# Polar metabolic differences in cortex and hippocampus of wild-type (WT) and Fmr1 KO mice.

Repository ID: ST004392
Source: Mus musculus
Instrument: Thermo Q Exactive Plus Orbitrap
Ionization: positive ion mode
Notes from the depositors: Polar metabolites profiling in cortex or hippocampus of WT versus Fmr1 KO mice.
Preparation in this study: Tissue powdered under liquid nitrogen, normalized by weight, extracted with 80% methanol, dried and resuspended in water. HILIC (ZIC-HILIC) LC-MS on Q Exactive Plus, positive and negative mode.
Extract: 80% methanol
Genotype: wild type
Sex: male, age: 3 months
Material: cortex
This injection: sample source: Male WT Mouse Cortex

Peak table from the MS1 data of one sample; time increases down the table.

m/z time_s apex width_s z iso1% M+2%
205.118 712 7.8e4 6 - - -
932.939 713 1.9e5 51 - - -
189.135 713 1.4e5 25 - - -
672.757 713 1.3e5 9 - - -
250.038 715 9.5e4 12 - - -
883.679 716 8.6e4 13 - - -
128.071 716 7.3e4 20 - - -
652.913 718 1.4e5 12 - - -
840.598 718 1.3e5 13 - - -
934.222 718 1.1e5 13 - - -
765.482 718 1.1e5 19 - - -
148.060 718 9.3e4 41 - - -
840.700 718 9.3e4 7 - - -
171.138 718 6.9e4 17 - - -
840.648 719 1.8e5 25 - - -
545.966 722 1.1e5 16 - - -
156.158 722 9.6e4 12 - - -
405.009 722 8.4e4 15 - - -
932.831 723 1.5e5 19 - - -
183.186 723 1.2e5 10 - - -
989.760 725 1.6e5 12 - - -
987.521 725 1.1e5 16 - - -
525.001 725 9.2e4 13 - - -
545.981 725 8.8e4 9 - - -
96.045 725 6.7e4 13 - - -
672.544 726 1.8e5 25 - - -
821.738 728 1.8e5 10 - - -
152.057 728 1.3e5 67 - - -
693.718 729 1.8e5 51 - - -
715.934 729 1.6e5 13 - - -
933.052 731 1.0e5 29 - - -
132.089 731 7.4e4 6 - - -
179.126 731 6.7e4 12 - - -
101.060 732 7.0e4 20 - - -
284.961 732 6.4e4 13 - - -
884.418 734 1.4e5 18 - - -
164.930 734 7.7e4 18 - - -
142.948 735 1.7e5 45 - - -
765.275 735 1.7e5 23 - - -
325.160 735 1.5e5 19 - - -
203.150 735 8.4e4 13 - - -
932.774 737 1.6e5 20 - - -
157.170 739 2.2e5 80 - - -
934.165 739 1.8e5 18 - - -
220.925 739 7.9e4 35 - - -
987.645 741 1.7e5 7 - - -
95.086 742 5.8e4 13 - - -
932.997 744 1.5e5 23 - - -
146.980 745 4.8e5 6 - - -
183.186 745 3.2e5 6 - - -
279.093 745 3.0e5 6 - - -
250.051 745 2.6e5 51 - - -
94.066 745 2.1e5 6 - - -
143.118 745 1.7e5 12 - - -
159.100 745 1.6e5 13 - - -
765.238 745 1.3e5 13 - - -
101.108 745 1.3e5 33 - - -
987.819 745 1.3e5 22 - - -
114.128 745 1.2e5 31 - - -
154.086 745 8.7e4 48 - - -
125.071 745 7.5e4 17 - - -
840.599 747 1.5e5 29 - - -
989.936 747 1.1e5 13 - - -
241.155 747 6.7e4 20 - - -
693.749 748 1.1e5 12 - - -
672.605 750 1.4e5 16 - - -
987.465 750 8.6e4 16 - - -
213.160 750 5.8e4 12 - - -
840.649 751 1.4e5 15 - - -
784.144 751 1.1e5 16 - - -
987.524 751 1.0e5 22 - - -
883.837 751 9.9e4 15 - - -
739.898 751 7.6e4 17 - - -
215.223 751 6.2e4 12 - - -
932.887 753 1.4e5 31 - - -
232.165 754 3.6e5 20 - - -
933.551 754 3.3e5 19 - - -
884.946 754 2.5e5 20 - - -
693.687 754 2.0e5 19 - - -
693.624 754 1.5e5 13 - - -
147.108 754 8.6e4 13 - - -
218.186 755 5.3e5 39 - - -
884.576 755 3.3e5 25 - - -
367.134 755 1.3e5 20 - - -
990.638 755 1.1e5 7 - - -
209.075 755 8.7e4 20 - - -
226.086 755 8.4e4 15 - - -
130.091 755 6.1e4 9 - - -
129.102 757 5.4e5 28 - - -
191.103 757 4.4e5 20 - - -
840.498 757 2.4e5 19 - - -
840.399 757 1.9e5 26 - - -
304.066 757 1.7e5 17 - - -
137.060 757 1.4e5 169 - - -
89.071 757 7.1e4 20 - - -
109.101 757 6.3e4 16 - - -
344.058 758 4.4e5 19 - - -
358.200 758 3.9e5 20 - - -
191.077 758 3.6e5 26 - - -
934.219 758 2.2e5 20 - - -
672.819 758 1.3e5 19 - - -
934.942 758 1.2e5 31 - - -
112.076 758 9.8e4 23 - - -
185.069 758 8.1e4 15 - - -
172.170 758 6.8e4 42 - - -
360.032 758 6.8e4 13 - - -
276.071 758 6.0e4 9 - - -
277.199 758 5.6e4 19 - - -
884.999 760 2.0e5 13 - - -
366.040 760 9.2e4 17 - - -
80.050 760 6.3e4 26 - - -
716.031 761 2.5e5 28 - - -
148.110 761 1.2e5 17 - - -
930.941 761 1.1e5 6 - - -
932.829 761 1.1e5 15 - - -
885.468 761 7.8e4 15 - - -
212.106 761 5.9e4 19 - - -
210.108 763 1.1e5 25 - - -
152.071 763 6.3e4 22 - - -
933.497 764 3.5e5 16 - - -
739.965 764 1.1e5 15 - - -
792.712 764 8.0e4 17 - - -
255.097 766 1.7e5 36 - - -
174.124 766 1.1e5 17 - - -
159.157 766 7.5e4 25 - - -
111.056 766 6.3e4 22 - - -
987.644 767 1.1e5 23 - - -
172.112 767 5.6e4 16 - - -
178.035 767 5.1e4 16 - - -
271.143 769 1.7e5 38 - - -
693.655 769 1.4e5 20 - - -
840.800 769 1.3e5 16 - - -
716.063 770 1.2e5 9 - - -
884.841 772 3.5e5 13 - - -
840.449 772 2.8e5 17 - - -
709.765 772 1.7e5 28 - - -
715.935 772 1.6e5 12 - - -
883.787 772 9.8e4 10 - - -
821.963 772 6.6e4 12 - - -
142.086 772 5.8e4 13 - - -
988.290 773 1.9e5 17 - - -
987.348 773 8.9e4 6 - - -
138.074 774 1.9e5 35 - - -
161.096 774 5.5e4 17 - - -
667.956 776 2.1e5 10 - - -
935.108 776 1.3e5 17 - - -
715.966 776 1.2e5 15 - - -
932.664 776 1.1e5 29 - - -
709.702 777 2.0e5 20 - - -
709.891 777 1.7e5 17 - - -
715.997 777 1.2e5 12 - - -
709.953 777 1.1e5 17 - - -
757.014 777 1.1e5 16 - - -
932.998 777 9.6e4 19 - - -
935.053 777 8.2e4 10 - - -
373.322 777 5.0e4 15 - - -
840.398 779 2.0e5 15 - - -
932.603 779 1.4e5 12 - - -
765.273 779 9.4e4 7 - - -
160.076 780 2.7e5 86 - - -
668.072 780 1.5e5 19 - - -
756.949 780 1.4e5 16 - - -
709.639 780 1.1e5 15 - - -
933.052 780 8.3e4 10 - - -
143.040 780 5.3e4 22 - - -
667.897 782 1.4e5 10 - - -
668.309 782 1.2e5 17 - - -
699.948 782 1.0e5 9 - - -
653.002 782 7.0e4 13 - - -
95.086 782 6.9e4 12 - - -
203.007 782 5.8e4 12 - - -
156.102 782 5.6e4 12 - - -
840.599 783 2.3e5 26 - - -
988.229 783 1.4e5 22 - - -
840.300 783 1.2e5 23 - - -
934.939 783 1.1e5 12 - - -
746.477 783 1.1e5 13 - - -
756.881 783 9.9e4 12 - - -
179.126 783 8.2e4 51 - - -
159.100 783 6.7e4 32 - - -
709.577 785 1.4e5 19 - - -
934.218 786 1.8e5 10 - - -
658.893 786 1.4e5 22 - - -
756.815 786 1.2e5 16 - - -
692.005 786 7.7e4 22 - - -
144.982 788 5.8e5 7 - - -
146.980 788 2.5e5 6 - - -
884.945 788 2.2e5 15 - - -
699.885 788 9.1e4 23 - - -
125.071 788 7.8e4 31 - - -
143.118 788 6.6e4 25 - - -
692.068 789 1.8e5 9 - - -
989.173 789 1.1e5 17 - - -
175.142 789 8.8e4 10 - - -
219.083 790 1.6e5 17 - - -
112.087 790 1.1e5 68 - - -
934.163 792 2.5e5 13 1 28 -
884.471 792 2.5e5 33 - - -
757.082 792 2.1e5 6 - - -
738.205 792 1.1e5 12 - - -
790.647 792 8.6e4 16 - - -
213.075 792 7.3e4 13 - - -
197.101 793 3.8e5 22 - - -
884.893 793 2.6e5 19 - - -
668.190 793 2.2e5 17 - - -
987.701 793 1.6e5 10 - - -
989.116 793 1.4e5 9 - - -
840.349 793 1.2e5 32 - - -
179.090 793 8.2e4 13 - - -
219.109 795 3.6e5 23 - - -
386.206 795 2.7e5 23 - - -
933.441 795 2.4e5 20 - - -
157.108 795 1.2e5 25 - - -
716.032 795 1.1e5 10 - - -
883.627 795 9.0e4 9 - - -
114.103 795 7.7e4 19 - - -
116.071 796 5.1e5 36 - - -
175.127 796 3.1e5 28 - - -
175.106 796 8.6e4 20 - - -
790.719 796 7.0e4 25 - - -
156.102 796 6.7e4 10 - - -
175.111 798 3.2e5 31 - - -
738.072 798 2.3e5 16 - - -
658.716 798 1.8e5 6 - - -
260.172 798 1.5e5 31 - - -
765.272 798 1.2e5 15 - - -
811.159 798 9.4e4 13 - - -
987.524 798 6.4e4 10 - - -
142.123 798 6.0e4 17 - - -
148.097 798 5.4e4 25 - - -
884.419 799 1.9e5 70 - - -
932.829 799 1.4e5 38 - - -
932.940 799 1.2e5 28 - - -
988.289 799 1.1e5 16 - - -
932.718 799 9.0e4 31 - - -
175.144 799 8.5e4 12 - - -
147.065 799 5.0e4 17 - - -
757.014 801 1.4e5 13 - - -
715.935 801 1.4e5 9 - - -
757.214 801 1.1e5 13 - - -
934.277 801 7.1e4 10 - - -
988.997 802 2.6e5 9 - - -
175.131 802 8.6e4 22 - - -
668.132 803 1.5e5 41 - - -
737.939 803 1.4e5 35 - - -
737.870 803 1.0e5 26 - - -
136.084 803 5.1e4 17 - - -
122.076 805 1.1e5 23 - - -
987.580 805 9.1e4 17 - - -
840.399 806 1.7e5 19 - - -
709.890 806 1.0e5 20 - - -
699.947 806 8.8e4 10 - - -
709.828 808 1.5e5 12 - - -
691.817 808 1.5e5 12 - - -
668.072 808 6.3e4 20 - - -
765.376 811 1.2e5 20 - - -
987.821 812 1.1e5 15 - - -
156.138 812 5.2e4 29 - - -
193.122 812 5.2e4 35 - - -
114.055 812 5.1e4 20 - - -
989.055 814 1.6e5 44 - - -
840.449 814 1.4e5 20 - - -
667.955 814 1.1e5 13 - - -
883.735 814 1.1e5 13 - - -
840.698 814 9.0e4 19 - - -
123.081 814 4.9e4 15 - - -
934.164 815 1.4e5 35 - - -
932.773 815 1.2e5 29 - - -
987.705 815 1.0e5 7 - - -
989.820 815 5.5e4 10 - - -
309.094 815 4.9e4 28 - - -
143.154 815 4.5e4 23 - - -
232.170 815 4.4e4 13 - - -
693.655 817 9.6e4 10 - - -
156.102 817 5.8e4 35 - - -
113.071 817 4.9e4 23 - - -
709.702 818 1.2e5 13 - - -
190.138 820 6.1e4 15 - - -
118.091 820 5.8e4 92 - - -
212.106 820 4.6e4 7 - - -
932.940 821 1.5e5 12 - - -
989.112 821 1.2e5 23 - - -
243.185 821 7.6e4 18 - - -
85.077 821 6.6e4 20 - - -
112.051 821 6.0e4 16 - - -
241.180 821 5.0e4 15 - - -
160.170 821 4.1e4 15 - - -
934.219 822 1.2e5 15 - - -
314.269 822 5.0e4 31 - - -
159.149 822 4.4e4 7 - - -
709.764 824 9.1e4 18 - - -
933.051 824 7.2e4 23 - - -
840.400 825 9.7e4 25 - - -
186.944 825 5.1e4 37 - - -
146.081 825 5.0e4 25 - - -
124.041 827 5.7e4 25 - - -
709.888 828 7.3e4 13 - - -
885.894 828 6.7e4 22 - - -
256.263 828 5.6e4 45 - - -
219.174 828 4.5e4 20 - - -
883.784 831 8.5e4 28 - - -
159.149 833 5.5e4 69 - - -
884.629 834 3.7e5 12 - - -
840.500 834 1.3e5 15 - - -
156.042 836 1.5e5 12 - - -
158.083 836 1.4e5 6 - - -
884.999 836 1.1e5 9 - - -
159.075 836 9.7e4 44 - - -
172.112 836 9.3e4 28 - - -
883.678 836 8.5e4 9 - - -
99.092 836 7.5e4 23 - - -
884.419 836 7.4e4 9 - - -
112.095 836 7.2e4 64 - - -
148.061 836 5.5e4 19 - - -
125.107 836 5.4e4 23 - - -
113.071 836 5.3e4 47 - - -
693.656 836 4.7e4 9 - - -
162.929 836 4.1e4 12 - - -
762.761 837 8.6e4 13 - - -
765.238 837 7.1e4 10 - - -
136.084 837 4.4e4 22 - - -
202.922 840 4.6e4 19 - - -
840.549 841 9.4e4 18 - - -
118.083 841 4.7e4 16 - - -
170.118 841 3.8e4 12 - - -
761.446 843 3.0e5 16 - - -
812.142 843 2.3e5 19 1 66 -
761.070 843 1.7e5 28 - - -
760.321 843 8.0e4 10 - - -
871.154 843 5.9e4 7 - - -
811.942 844 2.5e5 19 3 88 -
813.410 844 1.4e5 7 - - -
869.937 844 1.4e5 19 - - -
813.210 844 1.1e5 19 - - -
813.476 844 9.8e4 9 - - -
811.675 844 9.0e4 15 - - -
676.676 844 8.2e4 7 - - -
112.051 844 5.2e4 15 - - -
761.384 846 3.5e5 15 - - -
761.196 846 3.2e5 23 - - -
811.875 846 2.4e5 16 3 73 -
761.135 846 2.3e5 16 2 60 -
716.597 846 2.2e5 9 - - -
716.656 846 2.1e5 12 - - -
812.942 846 1.2e5 15 3 115 -
870.008 846 1.1e5 16 - - -
761.321 847 4.1e5 18 1 28 -
716.713 847 1.9e5 13 - - -
716.480 847 1.5e5 19 - - -
870.081 847 1.4e5 13 1 47 -
127.087 847 5.6e4 47 - - -
193.095 847 5.6e4 23 - - -
113.060 847 4.8e4 50 - - -
988.526 849 4.2e5 7 - - -
812.076 849 3.8e5 7 1 34 -
812.008 849 2.7e5 18 - - -
761.509 849 2.2e5 18 - - -
761.570 849 1.7e5 25 1 65 -
716.420 849 1.4e5 16 - - -
762.632 849 8.9e4 9 - - -
761.259 850 4.3e5 19 - - -
716.538 850 3.2e5 7 - - -
811.809 850 1.8e5 15 - - -
812.342 850 1.5e5 25 - - -
869.794 850 1.2e5 20 - - -
676.897 850 1.2e5 19 - - -
148.061 850 5.3e4 23 - - -
172.133 850 4.3e4 22 - - -
988.820 852 3.1e5 10 - - -
811.743 852 1.3e5 16 - - -
936.775 852 5.8e4 15 - - -
871.296 852 5.1e4 18 - - -
762.510 853 9.4e4 23 - - -
987.760 853 8.9e4 18 - - -
870.223 853 8.5e4 15 - - -
762.885 853 6.6e4 13 - - -
762.448 855 1.1e5 22 - - -
232.170 855 5.5e4 32 - - -
762.386 858 1.4e5 25 - - -
932.828 858 1.4e5 16 - - -
933.440 859 1.0e5 13 - - -
172.097 862 4.3e4 19 - - -
840.449 863 8.6e4 31 - - -
932.887 863 7.9e4 15 - - -
172.112 865 5.2e4 12 - - -
202.217 865 4.2e4 25 - - -
840.398 866 1.1e5 29 - - -
156.102 866 5.5e4 18 - - -
840.649 868 9.0e4 15 - - -
129.048 868 8.0e4 12 - - -
203.007 868 4.3e4 20 - - -
101.116 868 3.9e4 18 - - -
840.499 869 1.1e5 31 - - -
840.549 869 1.0e5 13 - - -
212.106 869 4.7e4 22 - - -
85.077 869 4.4e4 7 - - -
124.041 869 4.2e4 34 - - -
159.075 871 8.0e4 38 - - -
884.998 871 7.5e4 18 - - -
933.443 871 7.4e4 9 - - -
